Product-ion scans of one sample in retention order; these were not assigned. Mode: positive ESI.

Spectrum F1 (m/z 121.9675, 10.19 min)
98.005:11 121.968:100

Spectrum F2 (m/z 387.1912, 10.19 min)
283.142:51 288.052:44 323.984:56 339.354:69 341.185:100 385.241:87 385.291:80

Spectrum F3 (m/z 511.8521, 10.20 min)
87.021:21 107.048:25 146.114:20 150.986:25 165.994:29 191.025:32 227.197:25 254.134:29 264.966:27 275.012:24 293.113:21 311.287:22 319.092:24 321.080:25 328.300:21 411.301:29 425.829:21 456.321:21 490.485:32 509.485:23 510.196:31 510.351:100

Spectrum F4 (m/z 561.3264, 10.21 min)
82.948:5 203.183:3 223.989:5 226.959:7 283.274:4 309.272:4 310.329:8 330.831:6 361.126:5 376.443:5 395.245:4 398.652:4 401.218:4 411.281:5 416.227:7 455.859:7 495.983:5 515.322:6 550.419:4 559.383:82 559.518:43 561.323:100

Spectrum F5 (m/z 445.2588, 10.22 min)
82.945:15 290.173:25 317.213:18 353.239:18 364.060:22 378.960:17 399.234:59 399.364:13 400.241:35 443.263:30 443.296:100

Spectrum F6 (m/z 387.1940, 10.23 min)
217.108:3 245.980:6 296.234:3 341.202:6 371.230:9 385.252:10 385.314:12 387.197:100

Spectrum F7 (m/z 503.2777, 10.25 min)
101.071:5 134.959:4 257.875:6 305.161:4 305.293:3 311.289:6 318.188:5 399.229:3 433.004:4 441.794:6 446.251:5 456.292:5 457.288:7 457.960:3 459.225:4 462.980:3 485.347:5 500.441:4 500.533:4 501.333:22 501.374:7 503.283:100

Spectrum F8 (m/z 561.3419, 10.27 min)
124.086:6 192.003:5 243.117:5 392.977:7 413.288:5 457.276:7 469.311:5 470.301:5 488.323:7 509.391:6 510.848:8 515.306:18 515.494:6 516.305:8 525.512:6 557.410:8 559.255:6 559.312:12 559.382:100 559.489:17 559.524:13 559.764:6

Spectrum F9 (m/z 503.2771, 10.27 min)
123.038:9 133.985:6 195.019:10 266.116:6 311.292:7 339.013:6 341.213:7 415.237:5 457.260:6 457.298:7 458.282:16 481.813:12 500.328:10 500.471:6 500.518:6 501.290:9 501.387:6 501.523:11 503.285:100

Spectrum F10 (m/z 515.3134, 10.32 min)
221.079:14 283.250:21 309.833:19 342.311:19 343.075:16 369.049:13 412.277:18 427.276:27 447.297:20 469.308:14 497.314:22 499.510:25 502.461:19 513.348:16 515.313:100

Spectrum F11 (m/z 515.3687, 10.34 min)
90.969:43 135.119:30 140.073:30 193.121:42 257.261:24 349.267:24 351.234:26 361.155:37 424.345:21 469.321:22 469.361:25 475.090:21 486.072:25 493.019:30 495.316:39 495.389:29 500.803:22 512.389:36 513.333:100 513.543:34

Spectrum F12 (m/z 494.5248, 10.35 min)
87.043:9 98.984:10 106.965:7 132.080:6 190.870:10 274.800:7 275.802:5 307.154:7 312.321:10 318.788:6 329.819:6 332.344:10 377.236:9 487.793:6 494.531:100

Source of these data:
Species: Homo sapiens
Instrument: maXis
Study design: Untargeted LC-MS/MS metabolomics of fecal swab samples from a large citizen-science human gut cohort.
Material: feces
Extract: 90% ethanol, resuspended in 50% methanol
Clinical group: healthy
Project: AmericanGut3K dataset
MassIVE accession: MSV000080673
